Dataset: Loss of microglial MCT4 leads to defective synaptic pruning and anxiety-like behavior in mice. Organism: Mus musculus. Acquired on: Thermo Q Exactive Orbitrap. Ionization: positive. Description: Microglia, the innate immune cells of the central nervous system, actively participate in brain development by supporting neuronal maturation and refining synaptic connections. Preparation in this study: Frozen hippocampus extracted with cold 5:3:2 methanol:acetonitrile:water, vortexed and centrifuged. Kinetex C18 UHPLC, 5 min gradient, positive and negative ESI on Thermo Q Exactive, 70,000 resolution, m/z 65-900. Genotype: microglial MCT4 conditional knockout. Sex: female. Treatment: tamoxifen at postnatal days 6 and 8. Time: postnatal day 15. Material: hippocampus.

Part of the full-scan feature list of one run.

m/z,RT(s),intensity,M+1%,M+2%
111.039,22,1.9e6,-,-
88.023,22,8.8e5,-,-
79.018,23,2.9e6,-,-
70.013,23,1.5e6,-,-
98.512,23,2.0e7,-,-
76.039,23,1.8e6,-,-
111.039,26,2.4e6,-,-
90.526,27,1.5e7,-,-
89.507,27,5.1e6,-,-
81.521,27,4.3e6,-,-
159.969,27,3.9e6,-,-
143.997,27,2.2e6,-,-
139.018,27,2.2e6,-,-
83.060,28,1.1e7,-,-
102.034,29,1.9e7,-,-
90.526,30,1.4e7,0,-
89.507,30,4.7e6,-,-
79.018,31,2.9e6,-,-
98.512,32,2.3e7,0,-
97.515,32,1.4e6,3,2
83.060,32,1.0e7,-,-
143.997,32,1.9e6,-,-
102.034,33,1.6e7,-,-
88.023,33,7.4e5,-,-
159.969,34,4.3e6,-,-
98.512,34,2.5e7,-,-
113.964,34,2.4e7,-,-
131.974,34,8.1e6,-,-
89.507,34,6.9e6,-,-
146.165,34,6.3e6,7,-
81.521,34,4.1e6,-,-
109.023,34,1.9e6,2,5
70.013,34,1.7e6,-,-
97.515,34,1.5e6,12,-
129.139,34,1.4e6,7,-
159.969,35,4.4e6,-,-
81.521,35,4.1e6,-,-
151.036,35,2.1e7,3,14
95.044,35,6.5e6,-,-
94.546,35,5.8e6,-,-
83.536,35,4.9e6,-,-
124.041,35,3.0e6,6,5
82.014,35,2.3e6,11,14
94.045,36,4.2e7,1,-
82.537,36,3.3e7,1,-
123.040,36,2.4e7,4,14
128.019,36,8.1e6,2,14
73.532,36,5.9e6,-,-
100.024,36,5.0e6,2,22
83.038,36,3.9e6,-,-
141.051,36,3.1e6,11,13
110.009,36,3.0e6,5,14
164.067,36,2.7e6,3,14
72.081,36,2.4e6,4,-
152.036,36,2.2e6,9,6
83.039,36,1.7e6,-,-
89.107,36,1.3e6,-,-
71.029,36,1.2e6,-,-
118.035,36,1.0e6,17,20
129.020,36,9.0e5,9,-
101.025,36,8.3e5,-,-
83.060,36,1.1e7,-,-
110.522,36,1.8e6,-,-
126.103,36,1.5e6,6,-
147.113,37,2.1e7,6,-
130.086,37,1.2e7,5,-
84.081,37,2.9e6,4,-
114.061,37,1.8e6,-,-
156.077,37,1.3e7,6,-
169.095,37,1.5e6,-,-
123.594,37,1.1e6,-,-
191.077,37,1.2e6,-,-
207.051,37,1.2e6,-,-
178.059,37,8.2e5,-,-
189.160,38,5.7e6,9,-
175.119,38,3.3e6,8,-
226.952,38,2.0e6,-,-
158.964,38,1.1e6,-,-
216.015,38,8.8e5,-,-
122.925,38,4.0e7,1,15
274.873,38,1.8e7,3,21
258.900,38,1.3e7,3,14
290.847,38,8.4e6,-,-
242.926,38,7.2e6,-,-
190.912,38,7.0e6,-,-
206.886,38,6.3e6,-,-
90.977,38,4.8e6,-,-
342.861,38,4.2e6,-,-
106.951,38,4.1e6,-,-
426.822,38,3.9e6,-,-
410.848,38,3.8e6,-,-
494.810,38,3.4e6,-,-
358.835,38,3.1e6,-,-
326.887,38,2.8e6,-,-
478.836,38,2.6e6,-,-
510.784,38,2.5e6,-,-
292.845,38,2.4e6,-,-
394.875,38,2.3e6,-,-
442.796,38,2.1e6,-,-
174.938,38,2.0e6,-,-
562.797,38,1.8e6,-,-
578.771,38,1.7e6,-,-
208.884,38,1.4e6,-,-
526.758,38,1.4e6,-,-
462.862,38,1.3e6,-,-
646.759,38,1.3e6,-,-
546.823,38,1.2e6,-,-
662.733,38,1.2e6,-,-
594.745,38,1.1e6,-,-
428.820,38,1.1e6,-,-
730.721,38,1.0e6,-,-
512.782,38,9.9e5,-,-
496.808,38,9.9e5,-,-
192.910,38,9.5e5,-,-
310.913,38,9.4e5,-,-
378.901,38,9.0e5,-,-
344.859,38,8.7e5,-,-
360.833,38,8.3e5,-,-
412.846,38,7.7e5,-,-
84.911,38,9.7e5,-,-
219.027,39,3.6e6,-,-
90.055,39,3.1e6,-,-
203.932,39,1.1e6,-,-
217.939,39,1.0e6,-,-
185.033,39,2.1e7,5,7
169.059,39,1.2e7,4,-
201.934,39,8.8e6,-,-
296.066,39,8.2e6,-,-
185.960,39,7.3e6,-,-
222.029,39,4.9e6,-,-
203.053,39,3.8e6,-,-
169.986,39,3.1e6,-,-
179.983,39,2.6e6,-,-
280.092,39,2.5e6,-,-
206.056,39,2.4e6,-,-
164.008,39,2.1e6,-,-
348.931,39,1.5e6,-,-
332.957,39,1.1e6,-,-
147.077,39,1.5e8,5,1
104.107,39,1.2e8,6,-
87.044,39,2.8e7,3,-
106.050,39,1.1e7,-,-
137.071,39,9.8e6,-,-
76.039,39,5.5e6,-,-
398.033,39,5.0e6,-,-
523.048,39,3.4e6,12,15
539.022,39,3.0e6,-,-
414.008,39,2.8e6,-,-
773.078,39,2.3e6,18,24
273.018,39,1.9e6,-,-
101.071,39,1.6e6,-,-
429.971,39,1.3e6,-,-
165.977,39,1.3e6,-,-
522.121,39,1.2e6,-,-
435.989,39,1.1e6,-,-
150.000,39,1.1e6,-,-
203.151,39,9.6e5,-,-
140.507,39,9.3e5,-,-
223.075,39,9.2e5,-,-
414.037,39,8.5e5,-,-
289.023,39,8.5e5,-,-
376.051,39,8.4e5,-,-
231.065,39,8.4e5,-,-
171.077,39,8.3e5,-,-
288.992,39,8.2e5,-,-
664.035,39,8.2e5,-,-
152.014,39,8.1e5,-,-
170.093,39,7.7e5,-,-
148.061,39,2.2e8,5,1
130.050,39,1.7e8,5,-
104.071,39,1.5e8,4,-
162.113,39,7.9e7,7,-
126.022,39,7.8e7,2,4
184.074,39,4.1e7,5,-
134.045,39,2.0e7,4,-
84.045,39,1.9e7,4,-
258.110,39,1.9e7,8,-
120.066,39,1.2e7,-,-
102.055,39,9.9e6,3,-
142.027,39,8.0e6,-,-
251.037,39,4.5e6,-,-
523.105,39,4.3e6,15,15
118.061,39,4.1e6,-,-
273.075,39,3.5e6,-,-
88.039,39,2.8e6,-,-
69.034,39,1.9e6,-,-
176.103,39,1.9e6,-,-
648.119,39,1.8e6,-,-
517.071,39,1.7e6,-,-
131.501,39,1.6e6,-,-
259.060,39,1.5e6,-,-
159.077,39,1.4e6,-,-
186.017,39,1.2e6,-,-
110.027,39,1.1e6,-,-
216.063,39,1.0e6,-,-
509.089,39,9.3e5,-,-
392.056,39,8.5e5,-,-
304.956,39,8.1e5,-,-
501.066,39,8.0e5,-,-
267.041,40,2.0e6,-,-
157.061,40,9.3e5,-,-
295.114,40,8.5e5,-,-
74.060,40,4.6e6,-,-
249.156,40,4.5e6,9,-
129.066,40,3.7e6,-,-
220.968,40,2.1e6,-,-
191.103,40,1.1e6,-,-
324.059,40,1.1e6,-,-
315.143,40,7.7e5,-,-
132.077,40,3.3e9,0,-
133.080,40,1.5e8,1,-
146.118,40,2.5e7,-,-
118.086,40,2.3e7,7,-
90.055,40,2.3e7,-,-
114.066,40,1.3e7,5,-
263.146,40,9.9e6,10,-
170.033,40,4.0e6,-,-
154.059,40,3.3e6,-,-
136.049,40,2.0e6,-,-
72.055,40,1.8e6,-,-
170.043,40,1.5e6,-,-
278.146,40,8.7e5,-,-
132.520,40,8.3e5,-,-
116.071,41,3.3e7,-,-
84.045,41,5.2e6,-,-
70.065,41,1.7e6,-,-
98.984,41,1.6e6,-,-
121.070,41,1.0e6,-,-
332.562,41,1.2e6,-,-
310.113,41,1.1e6,-,-
664.117,41,1.0e6,30,-
141.066,41,8.5e5,-,-
348.071,41,2.7e7,10,-
244.093,41,2.2e6,-,-
112.051,41,1.5e6,-,-
247.043,42,2.6e6,8,-
136.062,42,1.8e6,-,-
74.097,42,1.5e6,-,-
325.043,42,8.6e5,-,-
123.055,42,3.8e7,6,-
160.133,42,1.9e7,8,-
146.093,42,6.0e6,6,8
364.066,42,1.8e6,11,-
307.083,42,9.3e5,25,-
433.106,42,8.8e5,-,-
308.091,42,1.5e8,11,4
204.123,42,6.9e7,9,1
137.046,42,5.1e7,5,3
176.056,42,1.6e7,5,1
182.081,42,1.0e7,9,-
150.059,42,8.6e6,4,-
330.073,42,7.1e6,10,5
349.055,42,6.9e6,11,2
177.040,42,6.3e6,7,16
158.045,42,4.1e6,-,-
130.087,42,3.9e6,-,-
269.088,42,3.9e6,12,-
72.081,42,3.8e6,-,-
241.155,42,3.3e6,11,-
136.076,42,3.1e6,-,-
346.047,42,3.1e6,11,-
133.032,42,2.4e6,-,-
194.118,42,2.1e6,-,-
248.149,42,2.0e6,-,-
165.055,42,2.0e6,-,-
349.118,42,1.9e6,-,-
146.027,42,1.6e6,-,-
141.019,42,1.5e6,-,-
268.104,42,1.4e6,-,-
615.176,42,1.3e6,29,-
229.155,42,1.0e6,-,-
271.985,42,9.4e5,-,-
291.071,42,9.3e5,-,-
218.139,42,9.2e5,-,-
307.044,42,9.2e5,-,-
129.018,42,8.7e5,-,-
313.012,42,8.5e5,-,-
157.010,42,8.5e5,-,-
192.160,42,8.3e5,-,-
159.028,42,8.2e5,-,-
656.139,42,8.1e5,-,-
113.035,42,7.7e5,-,-
576.172,42,7.5e5,-,-
119.049,42,7.5e5,-,-
83.060,43,1.7e7,-,-
214.011,43,1.3e6,14,-
149.024,43,1.2e6,-,-
261.058,43,1.0e6,-,-
198.038,43,1.1e7,6,-
98.984,43,6.3e6,-,-
125.987,43,1.9e6,-,-
110.522,43,1.0e6,-,-
140.011,43,1.0e6,-,-
153.139,43,9.2e5,-,-
98.512,43,9.6e6,-,-
90.526,43,6.6e6,-,-
172.957,43,3.9e6,4,29
81.521,43,2.5e6,-,-
86.097,43,1.4e6,-,-
102.034,44,9.9e6,-,-
170.097,44,1.3e6,-,-
90.526,44,8.1e6,-,-
143.997,44,8.1e5,-,-
132.102,45,5.1e6,-,-
97.534,45,1.2e6,-,-
138.996,45,1.0e6,-,-
123.055,45,3.1e7,-,-
110.020,45,2.3e7,-,-
102.034,45,1.6e7,-,-
83.061,45,1.5e7,-,-
127.980,45,4.8e6,3,-
89.507,45,4.1e6,-,-
234.957,45,3.2e6,-,-
169.006,45,2.8e6,4,-
145.990,45,2.2e6,-,-
218.984,45,1.7e6,6,-
110.522,45,1.7e6,-,-
193.930,45,1.2e6,-,-
173.985,45,7.6e5,-,-
98.512,45,1.3e7,-,-
81.521,45,3.4e6,-,-
105.520,45,9.5e5,-,-
110.522,46,1.6e6,-,-
83.061,48,1.3e7,-,-
371.037,48,9.7e5,11,-
102.034,49,1.3e7,-,-
308.091,49,2.4e7,10,4
330.073,49,1.3e6,12,-
307.083,50,1.2e6,23,-
148.532,50,1.4e6,-,-
123.055,50,2.8e7,-,-
176.056,50,1.2e7,6,1
198.038,50,1.0e7,6,1
227.012,50,3.3e6,6,3
158.045,50,3.2e6,5,-
271.001,50,1.6e6,8,-
137.024,50,1.2e6,-,-
150.059,50,1.1e6,-,-
159.028,50,8.0e5,-,-
98.512,51,1.1e7,-,-
113.964,52,1.4e7,-,-
102.034,52,1.1e7,-,-
81.521,52,2.8e6,-,-
90.526,52,1.0e7,-,-
159.969,52,2.6e6,-,-
98.512,53,1.6e7,-,-
113.964,53,1.5e7,-,-
81.521,53,3.0e6,-,-
120.024,53,8.0e5,-,-
102.034,53,1.4e7,-,-
89.507,54,3.7e6,-,-
98.512,55,1.7e7,-,-
182.082,55,1.4e6,9,-
83.060,56,1.2e7,-,-
99.531,56,2.7e6,-,-
89.507,56,4.1e6,-,-
113.964,56,1.6e7,-,-
327.080,56,8.9e5,12,-
102.034,57,1.7e7,-,-
81.521,57,3.5e6,-,-
305.098,57,1.8e6,12,-
90.526,58,1.1e7,-,-
291.070,58,8.0e5,10,-
79.018,59,2.3e6,-,-
90.526,60,1.3e7,-,-
113.964,60,1.7e7,-,-
83.060,61,1.3e7,-,-
132.102,61,4.5e6,6,-
86.097,61,1.1e6,-,-
159.969,61,2.8e6,-,-
98.512,61,1.8e7,0,-
111.039,63,2.7e6,-,-
98.512,63,1.9e7,-,-
99.512,63,8.0e5,-,-
70.013,64,1.3e6,-,-
97.515,64,1.2e6,-,-
102.034,65,2.1e7,-,-
113.964,65,1.8e7,-,-
89.507,65,5.2e6,-,-
125.986,65,4.1e6,-,-
70.013,66,1.3e6,-,-
143.997,66,1.8e6,-,-
81.521,67,4.6e6,-,-
89.507,68,6.0e6,-,-
99.014,68,1.3e6,-,-
98.512,69,2.1e7,-,-
166.087,69,2.7e6,10,-
120.081,69,2.6e6,8,-
102.034,70,2.7e7,0,-
113.964,70,1.8e7,-,-
90.526,70,1.4e7,-,-
89.507,70,6.7e6,-,-
139.018,70,3.9e6,-,-
97.992,70,3.0e6,-,-
122.547,70,2.5e6,-,-
158.003,70,1.4e6,-,-
98.512,70,2.2e7,0,-
83.060,70,1.7e7,-,-
81.521,70,5.5e6,-,-
109.023,70,2.5e6,3,-
